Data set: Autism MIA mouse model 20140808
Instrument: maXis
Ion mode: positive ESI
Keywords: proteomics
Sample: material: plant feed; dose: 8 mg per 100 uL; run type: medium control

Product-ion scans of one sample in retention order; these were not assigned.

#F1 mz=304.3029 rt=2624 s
m/z	abundance %
304.3006	100
212.2413	21
213.2455	14
124.9379	13
171.9510	12
219.0233	10
163.8362	9
69.0227	8
181.9698	7
290.9136	7
123.1591	6
134.9922	4

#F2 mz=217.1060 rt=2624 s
m/z	abundance %
217.1035	100
134.0994	20
215.1201	19
215.0938	18
201.1452	16
175.0845	14
213.1119	11
200.1309	5

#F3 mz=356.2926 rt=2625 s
m/z	abundance %
356.2932	100
313.3009	20
296.2229	18
281.1022	17
238.1718	16
331.3127	16
137.1382	16
272.2396	15
100.0617	15
192.1839	14
354.4005	14
138.0972	14
354.0607	14
129.0982	14
224.1214	14
349.3163	14
313.1918	13
332.3026	13
341.3330	11
115.0529	11
285.7397	10
286.1433	9
333.0898	6
136.0805	2

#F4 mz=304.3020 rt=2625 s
m/z	abundance %
304.2985	100
302.1922	17
266.0014	16
259.2456	16
212.2390	12
302.1161	11
302.0643	10
212.0102	7

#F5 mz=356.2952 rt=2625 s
m/z	abundance %
356.2946	100
354.2428	18
166.0920	18
344.0210	17
339.1211	16
179.1024	14
152.0060	14
293.0380	14
354.4041	13
199.1419	12
295.2757	12
135.1218	11
338.9856	11
354.2175	11
339.2530	9
354.3081	9
212.0826	8
309.1258	8
134.9554	6
186.1279	4
350.3434	4

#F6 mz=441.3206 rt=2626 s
m/z	abundance %
441.3140	100
371.1634	65
439.3256	31
164.0689	31
142.9367	30
372.1656	29
160.0298	25
311.3820	25
389.1643	24
427.1340	24
374.2433	23
159.0500	22
439.1379	21
132.0460	20
287.7068	18
355.1510	18
370.9684	18
427.9565	18
429.6988	18
302.2095	17
192.1786	17
377.3085	17
106.9592	16
396.3301	15
438.3963	15
171.1332	13
415.4302	13
438.3630	13
394.8071	12

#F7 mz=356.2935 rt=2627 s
m/z	abundance %
356.2950	100
308.2315	13
354.2735	13
283.2577	12
301.1389	12
354.3309	12
339.2871	11
102.0935	11
211.1107	11
137.0896	10
232.1334	10
321.3119	10
331.3078	10
148.9758	10
313.2944	10
328.1899	9
291.0566	9
254.1727	9
241.2022	8
194.9098	8
280.7527	7
311.1647	6
354.3908	6
310.2041	5
308.7730	3
304.8988	3

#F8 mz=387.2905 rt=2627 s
m/z	abundance %
108.0439	100
385.2355	62
126.0567	40
385.2841	38
385.1761	25
311.0594	23
141.8577	22
311.0349	20
346.1162	20
184.0716	17
324.3279	17
331.2561	17
185.2229	16
352.2822	16
383.2664	16
244.9512	15
366.1044	15
291.7492	15
321.2370	15
147.1148	14
204.1013	14
384.2326	14
221.0328	13
314.1752	13
48.0653	10
326.9984	9
115.0552	8
383.8974	7

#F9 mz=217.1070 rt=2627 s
m/z	abundance %
217.1038	100
200.9425	13
135.0872	13

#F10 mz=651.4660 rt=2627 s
m/z	abundance %
649.4356	100
315.1998	61
649.4772	57
647.4314	34
109.1031	32
631.5997	32
651.4605	31
341.2491	31
474.8036	31
648.3455	31
282.9498	29
144.0956	29
360.2370	28
648.4413	28
511.3664	27
520.1517	26
648.5705	26
396.2315	25
448.2967	24
649.9136	24
243.1553	24
371.1910	23
374.2360	23
608.4254	23
271.9841	22
317.2143	22
325.1380	22
649.5634	22
237.2094	22
309.2170	22
339.1800	22
363.2482	22
226.9594	21
283.1037	21
221.9416	21
151.1002	20

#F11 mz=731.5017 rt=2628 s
m/z	abundance %
729.4672	100
731.4948	77
728.4909	63
286.9955	49
370.7426	44
184.0802	40
267.1738	40
383.2505	40
217.1233	39
499.0500	38
511.2896	38
729.5369	38
729.2589	36
518.3522	35
390.1891	35
423.3444	35
449.2487	35
267.0535	34
247.1193	33
304.1941	33
320.2216	33
686.4348	33
175.1294	32
267.1218	32
293.1981	32
384.3299	32
687.4475	32
317.2035	31
542.3798	30
351.2300	30
378.1861	30
548.3436	29
664.4573	29
685.5022	29
705.3262	29
365.2522	28

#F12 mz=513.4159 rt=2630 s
m/z	abundance %
513.4130	100
216.1408	54
511.3676	49
443.3095	36
201.1125	33
482.3130	25
216.0607	24
232.1029	24
341.3113	23
144.9396	22
237.1112	22
158.1683	21
206.0436	21
485.2572	21
164.1140	20
215.1203	20
283.8235	20
511.3075	20
204.1494	20
247.0286	19
401.2991	19
187.0925	19
498.4015	19
499.4366	19
322.2143	19
190.7832	18
339.2640	18
496.4031	18
259.1785	17
492.3545	16
142.9447	15
186.0846	15
189.0838	15
217.1408	15
254.0520	15
457.3622	15

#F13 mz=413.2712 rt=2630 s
m/z	abundance %
413.2688	100
371.1584	96
121.1216	55
410.3099	43
411.2863	42
411.3379	38
411.1854	36
411.1080	33
377.3163	31
145.0306	30
271.1973	28
372.9671	26
213.0019	25
205.2393	23
388.9799	23
389.2350	20
239.2691	5

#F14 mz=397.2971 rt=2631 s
m/z	abundance %
397.2956	100
327.2272	43
379.3178	23
329.2570	22
394.3473	21
395.3552	21
184.0768	17
329.2101	17
395.2262	17
137.0219	16
199.8611	15
357.1478	14
380.3357	14
328.2219	14
207.0011	14
197.1011	13
350.3359	13
153.0475	12
265.2687	12
395.4595	10
380.3047	9
331.1762	8
120.1473	6
379.4325	4

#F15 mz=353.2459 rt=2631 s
m/z	abundance %
353.2418	100
332.2984	42
189.1248	39
351.2120	37
350.3322	36
329.1415	35
120.1124	34
351.2825	34
313.3012	33
184.9765	28
306.1745	28
125.1427	28
338.3414	28
147.9917	26
333.3116	25
180.1768	25
130.0719	22
331.3087	22
230.8531	22
248.1207	22
152.1164	21
269.2290	21
351.3516	21
351.0287	20
250.1110	19
310.2388	18
110.8655	16
229.8388	7

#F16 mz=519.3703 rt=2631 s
m/z	abundance %
517.3734	100
481.3044	56
517.4531	53
229.0645	52
475.1196	50
327.1779	45
435.3989	42
450.3157	40
285.1049	39
350.2130	39
172.1208	37
137.0592	36
445.2232	36
450.1469	36
516.4609	36
100.1116	35
383.4529	35
422.2074	35
325.2955	34
123.1018	34
455.3141	34
365.1495	33
313.9916	32
351.2262	32
146.1128	31
202.1254	31
207.1957	31
211.1857	31
383.0597	31
506.3588	31
363.1834	30
417.3824	30
474.3439	30
478.9989	30
118.9707	29
184.0741	29

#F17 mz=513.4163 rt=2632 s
m/z	abundance %
513.4130	100
216.1368	63
511.8141	33
234.1487	31
449.2929	28
201.1221	27
511.3450	26
511.4066	26
339.2676	24
510.8398	24
312.2565	23
511.2979	23
238.1198	23
473.1490	23
379.9091	22
413.3127	22
142.9351	22
202.1169	22
364.2569	22
446.1554	22
291.1548	20
189.1111	19
265.1360	19
313.2066	19
473.0885	19
489.8200	19
511.1096	18
312.1897	17
393.2397	17
494.5104	17
497.3806	17
117.9922	16
209.1413	16
281.6896	16

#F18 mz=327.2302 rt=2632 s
m/z	abundance %
327.2254	100
325.1518	21
325.2329	17
184.0983	16
284.1417	14
257.2766	13
312.1720	13
310.3087	12
312.1403	10
283.9339	10
183.1200	9

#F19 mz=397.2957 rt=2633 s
m/z	abundance %
397.2945	100
327.2255	29
395.1469	28
395.3449	26
239.1520	25
135.1124	24
395.3053	24
238.0706	23
134.0994	22
228.8688	21
197.1149	20
395.3834	20
297.2303	20
353.2492	20
394.2736	20
183.0877	20
319.2185	19
382.1653	18
271.0988	17
379.3208	16
287.1334	15
380.3122	15
210.1030	14
329.3002	14
394.3538	14
328.2363	14
185.0954	13
226.0491	13
236.2053	13
281.1656	13
323.2788	13
395.1745	13
395.0599	13
207.2185	12
395.2195	12

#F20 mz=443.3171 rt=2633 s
m/z	abundance %
441.3258	100
443.3123	32
121.1040	24
139.0818	24
174.0912	22
427.3681	21
309.1781	20
149.1018	19
199.0688	19
249.1430	19
203.1133	18
165.1014	17
288.1521	17
364.2453	17
377.2672	17
323.2574	16
304.9922	15
367.2807	15
372.1567	14
278.1456	14
257.0341	13
317.1218	13
329.1270	13
153.1311	13
373.1358	13
187.1169	12
440.1803	9
173.1058	8
190.1216	8
222.1042	8
377.4667	6

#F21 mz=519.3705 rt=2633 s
m/z	abundance %
519.3646	100
517.3511	65
283.1133	33
452.7879	32
501.9552	28
119.0878	27
471.3421	26
137.0555	25
173.0770	25
138.1370	25
449.3071	25
475.4402	25
476.3861	25
516.3862	25
479.3165	24
188.1358	23
203.1303	23
219.1735	22
161.0579	21
330.2537	21
417.3822	21
448.3340	18
517.4441	18
309.2760	18
434.1504	18
510.0217	18
515.2409	17
162.0590	16
412.1852	16
453.1520	16
335.2787	16
365.3317	16
341.0612	15

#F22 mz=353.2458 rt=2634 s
m/z	abundance %
353.2423	100
175.1515	29
251.7397	28
269.2321	28
338.3850	27
351.1608	26
319.2610	26
351.2769	25
313.2985	25
315.2932	25
270.9907	23
278.1455	23
350.3448	23
251.1625	22
249.1178	21
351.3500	21
305.1241	20
170.1588	19
331.3175	19
157.9281	19
349.3052	19
351.2483	19
224.9082	18
263.1574	18
161.1336	17
227.0519	16
170.1199	15
295.2823	14
216.9209	13
295.2037	13
218.1236	13

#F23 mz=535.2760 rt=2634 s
m/z	abundance %
535.2725	100
447.2135	23
533.3247	21
532.4725	17
448.2173	16
467.2073	16
533.2714	16
507.2762	16
137.0637	14
532.8546	14
508.2842	13
532.3737	12
193.1226	12
462.2321	12
464.2784	12
497.3093	11
344.7590	11
308.1193	11
417.3781	11
434.2485	11
463.2946	10
494.0899	10
520.2408	10
278.8558	10
401.2748	10
449.3030	10
461.2406	10
475.2450	10
451.3627	10
466.2733	10
469.3535	9
533.4581	9
262.2548	9
353.2903	9
507.2457	9
533.4224	9

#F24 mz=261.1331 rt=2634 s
m/z	abundance %
261.1320	100
192.1316	23
219.1058	23
247.1190	22
259.1233	20
241.1647	11

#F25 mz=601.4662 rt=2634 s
m/z	abundance %
601.4646	100
599.4229	25
463.2010	24
216.0839	20
361.2412	20
235.1006	19
262.1872	18
576.8779	18
197.0730	17
269.0211	17
305.1971	16
335.2277	16
229.9472	15
526.8221	15
198.9987	15
326.1747	15
598.9011	15
465.2088	15
599.8653	14
499.3694	14
578.3645	13
599.3004	13
196.9725	13
256.0593	13
311.7293	13
377.3391	13
210.9948	13
323.1965	13
517.3558	12
558.4070	12
487.3138	12
542.1337	12
563.4001	12
188.0294	11
228.9951	11
535.4119	11

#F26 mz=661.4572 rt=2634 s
m/z	abundance %
659.4744	100
361.2337	50
117.1015	43
659.3557	41
328.0741	40
126.0989	40
611.3971	39
657.4539	38
619.9248	37
321.1687	34
335.2131	32
507.1375	32
336.2444	32
351.2110	32
541.0414	32
658.1373	32
339.1685	30
602.3571	30
427.2406	29
628.4756	29
658.4638	29
203.0991	29
235.9944	28
533.4119	27
658.5831	27
590.4424	26
634.5696	26
646.6208	26
379.2540	26
398.3002	26
381.2164	25
495.2401	25
495.2799	25
592.4401	25
630.4328	25
658.5267	25

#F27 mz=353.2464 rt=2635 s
m/z	abundance %
353.2413	100
350.3479	21
351.3395	18
102.0391	14
129.0734	14
207.1441	14
131.0900	13
198.1382	13
350.2648	13
198.1914	12
203.2324	12
177.1645	12
304.8983	12
238.1289	11
314.2981	10
351.1775	10
298.1877	10
351.2446	9
148.9731	9
284.2925	8
201.1114	7
170.1510	7
295.9731	7
315.1237	6
279.1183	6
296.2880	5
351.2819	2

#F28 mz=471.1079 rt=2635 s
m/z	abundance %
471.1026	100
469.3823	61
372.3294	21
454.2492	19
218.1559	18
327.7320	18
265.9642	17
173.1189	16
469.3179	16
171.0186	16
172.1123	15
190.1243	15
408.3016	15
457.3830	14
153.0031	14
121.0099	13
249.7744	13
469.4311	13
116.0599	13
137.0053	13
468.2984	12
216.0626	12
256.9863	12
350.0863	11
467.8251	11
214.0305	11
215.0472	11
215.0880	11
307.1669	11
415.3246	11
429.3728	11
431.3286	11
456.3499	11
172.1363	10
361.8161	10
407.1490	10

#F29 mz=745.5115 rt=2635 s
m/z	abundance %
745.5038	100
716.2009	33
743.4579	30
743.3311	29
140.1641	27
742.6586	27
724.3466	24
743.5374	23
347.0525	22
279.1881	21
305.8855	21
639.4892	21
173.1136	21
356.2909	20
159.1327	20
403.3493	20
576.0470	20
561.4144	19
716.9677	19
742.6212	19
388.2699	18
742.6990	18
447.2648	18
286.9918	17
319.2220	17
706.5688	17
743.4670	17
185.0792	16
309.6994	16
324.1734	16
327.1921	16
384.8600	16
691.1251	16
711.5139	16
466.3378	16
577.5278	16

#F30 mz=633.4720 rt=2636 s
m/z	abundance %
633.4737	100
353.2439	78
631.4689	43
327.2233	36
631.4452	33
631.5146	33
630.5107	32
169.0476	27
267.8371	27
503.3464	26
631.0472	26
295.1559	25
169.1071	25
338.7181	23
502.2129	23
74.0810	23
349.1937	23
354.6936	23
165.8510	22
175.0635	22
538.4076	22
590.2975	22
152.0746	21
335.2131	21
598.9158	21
298.3045	21
311.1080	21
268.3061	20
437.3430	20
506.2197	20
519.3057	20
226.9516	19
271.2593	19
357.1964	19
206.0948	19
291.2157	19
